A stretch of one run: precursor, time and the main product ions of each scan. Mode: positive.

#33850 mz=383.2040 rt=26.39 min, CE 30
strong (>30%): 123.0421 173.9604 222.9041 383.2012

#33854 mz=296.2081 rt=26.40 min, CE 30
strong (>30%): 296.2077
medium (5-30%): 128.9535 211.1565 281.8068

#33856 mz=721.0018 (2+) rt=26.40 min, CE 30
strong (>30%): 228.9835
medium (5-30%): 184.0723 244.6812 345.9466 356.3797 392.9896 490.3459 670.4404 924.1293 1421.3137

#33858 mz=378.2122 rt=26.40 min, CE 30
strong (>30%): 72.1933 100.8038 102.1364 128.9536 130.5318 200.9570 221.6026 341.5689

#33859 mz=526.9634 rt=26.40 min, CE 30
strong (>30%): 89.0597 104.9923 133.0858 177.1137 186.9958 268.9979 280.9535 364.6844
medium (5-30%): 76.0999 182.9571 256.3241 311.9458 466.7161

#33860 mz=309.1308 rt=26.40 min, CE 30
strong (>30%): 58.9255 111.1647 225.7274 309.1301

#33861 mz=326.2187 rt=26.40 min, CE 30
strong (>30%): 157.0986 326.2182
medium (5-30%): 53.6615 57.1277 72.3416 77.5662

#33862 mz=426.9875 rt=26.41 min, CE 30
strong (>30%): 59.0604 73.0124 171.1817 262.9808

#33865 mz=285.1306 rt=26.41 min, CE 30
strong (>30%): 120.9661 120.9874
medium (5-30%): 57.8988 123.0424 188.0735

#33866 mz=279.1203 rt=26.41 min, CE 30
strong (>30%): 149.0231 279.1217
medium (5-30%): 82.0221 123.8790 228.1818

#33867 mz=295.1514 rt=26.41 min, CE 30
strong (>30%): 66.9670 81.9844 128.9530 289.7133 295.1516

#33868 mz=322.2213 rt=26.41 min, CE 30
strong (>30%): 57.1091 76.4852 86.9972 173.9127 176.3986 177.4119

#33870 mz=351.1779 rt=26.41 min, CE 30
strong (>30%): 104.9920 186.9952
medium (5-30%): 268.9970
weak (<5%): 186.9735 187.9992 276.1314 344.2755

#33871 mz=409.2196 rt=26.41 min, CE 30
strong (>30%): 137.2469 330.4302

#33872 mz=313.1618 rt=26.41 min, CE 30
strong (>30%): 62.9817 144.9852
medium (5-30%): 59.0235 59.0601 67.9507 110.8939 149.0188 181.0836 183.0649

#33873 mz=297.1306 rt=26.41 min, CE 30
strong (>30%): 51.0114 182.8416 182.8636 223.1329 297.1313

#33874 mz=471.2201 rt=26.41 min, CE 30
strong (>30%): 51.0327 83.9077 284.7788 375.4273

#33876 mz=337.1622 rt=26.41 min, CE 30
strong (>30%): 52.6755 57.6077 133.9284 156.6043 196.3026 232.2706 337.1640

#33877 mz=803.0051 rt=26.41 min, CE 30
strong (>30%): 184.0746 187.7229 228.9844

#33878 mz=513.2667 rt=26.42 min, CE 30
strong (>30%): 59.2041 60.3028 64.9168 117.3987 139.4704 222.9196

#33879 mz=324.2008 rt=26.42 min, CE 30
strong (>30%): 82.3244 86.5649 152.0721 155.1190

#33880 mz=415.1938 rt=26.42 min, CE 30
strong (>30%): 59.0603 88.1122 119.0857 219.0583
medium (5-30%): 95.8615

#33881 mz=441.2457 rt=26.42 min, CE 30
strong (>30%): 51.0701 59.0604 124.8946 196.8914

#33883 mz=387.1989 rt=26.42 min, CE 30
strong (>30%): 59.0603 82.3788 141.5211 234.9175 344.5281

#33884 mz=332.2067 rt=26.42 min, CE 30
strong (>30%): 88.1123 164.9208 173.0985 251.8613

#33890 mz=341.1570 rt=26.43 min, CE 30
strong (>30%): 341.1568

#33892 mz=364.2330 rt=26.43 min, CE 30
strong (>30%): 104.9918
medium (5-30%): 54.8573 59.0603 60.7068 61.3844 75.8216 201.7602

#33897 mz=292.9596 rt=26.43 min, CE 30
strong (>30%): 128.9532
medium (5-30%): 54.1007 61.5868

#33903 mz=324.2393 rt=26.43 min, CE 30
strong (>30%): 76.9510 155.1188 237.8928 263.1478

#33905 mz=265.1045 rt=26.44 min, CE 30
strong (>30%): 56.0450 65.9803 72.9006 73.0845 178.9708 265.1045

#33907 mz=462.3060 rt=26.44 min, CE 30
strong (>30%): 59.0601 88.1120 125.9442 128.9529

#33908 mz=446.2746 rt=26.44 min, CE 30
strong (>30%): 53.0054 59.0601 82.9846 88.1121 96.0092 97.9817 258.0374 401.1578

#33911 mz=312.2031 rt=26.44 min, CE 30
strong (>30%): 62.9817 83.0751 92.9365 165.9769 246.2109

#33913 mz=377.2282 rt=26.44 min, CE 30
strong (>30%): 59.0604 128.9536
medium (5-30%): 107.8854 218.2793

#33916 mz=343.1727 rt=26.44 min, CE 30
strong (>30%): 59.0603 88.1124 130.1358 204.8068

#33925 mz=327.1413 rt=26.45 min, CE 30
strong (>30%): 51.1582 51.7427 65.0390 74.0626 95.0143 103.8212 256.3447

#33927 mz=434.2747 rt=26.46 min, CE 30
strong (>30%): 59.0604 74.0966 88.1121 169.0221 177.0519 261.7682

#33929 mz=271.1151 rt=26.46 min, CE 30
strong (>30%): 54.4270 70.5006 74.1345 74.6086 96.5999 104.9922 128.9530 234.5809

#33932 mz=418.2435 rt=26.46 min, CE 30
strong (>30%): 59.0603 74.0965 88.1121 137.9275 403.3511

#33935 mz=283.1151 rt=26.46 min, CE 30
strong (>30%): 104.9922 109.0889 109.1002 118.9707 251.7520

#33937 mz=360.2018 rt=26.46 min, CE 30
strong (>30%): 59.0604 84.5941 88.1121 114.4149 148.6518 155.7997 164.9203

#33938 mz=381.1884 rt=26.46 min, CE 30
strong (>30%): 128.9535 148.8405 276.8391 381.1892

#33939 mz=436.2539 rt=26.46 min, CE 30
strong (>30%): 74.0965 149.0236 203.7737 305.0706 374.2281

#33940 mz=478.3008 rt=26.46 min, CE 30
strong (>30%): 88.1121
medium (5-30%): 56.3769 86.1504 105.4414 215.3621 270.4639 296.7220 385.5334

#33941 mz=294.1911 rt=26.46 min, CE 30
strong (>30%): 58.5308 99.8034

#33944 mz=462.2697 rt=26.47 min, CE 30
strong (>30%): 88.1123 184.8128 318.8436 380.0534
medium (5-30%): 75.8898

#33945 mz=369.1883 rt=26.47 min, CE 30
strong (>30%): 66.0191 73.9539 301.8678 343.2746

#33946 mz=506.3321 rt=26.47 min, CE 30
strong (>30%): 82.0024 88.1122 155.0558 251.0379 276.9157

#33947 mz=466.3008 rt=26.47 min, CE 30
strong (>30%): 86.0237 149.0808 190.1836 230.8028

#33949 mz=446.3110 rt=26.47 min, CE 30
strong (>30%): 54.0072 77.2882 88.1121 112.0122

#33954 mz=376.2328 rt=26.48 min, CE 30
strong (>30%): 50.9150 59.0436 59.0604 88.1122 108.9020 123.0819 185.8051

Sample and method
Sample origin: Caenorhabditis elegans
Instrument: Thermo Orbitrap ID-X Tribrid
Time: day 1 adult
Method: positive mode lipidomics, C18
Genotype: wild type
Material: whole worms (day 1 adults)
Medium: NGM plates with OP50, 51 mM NaCl
This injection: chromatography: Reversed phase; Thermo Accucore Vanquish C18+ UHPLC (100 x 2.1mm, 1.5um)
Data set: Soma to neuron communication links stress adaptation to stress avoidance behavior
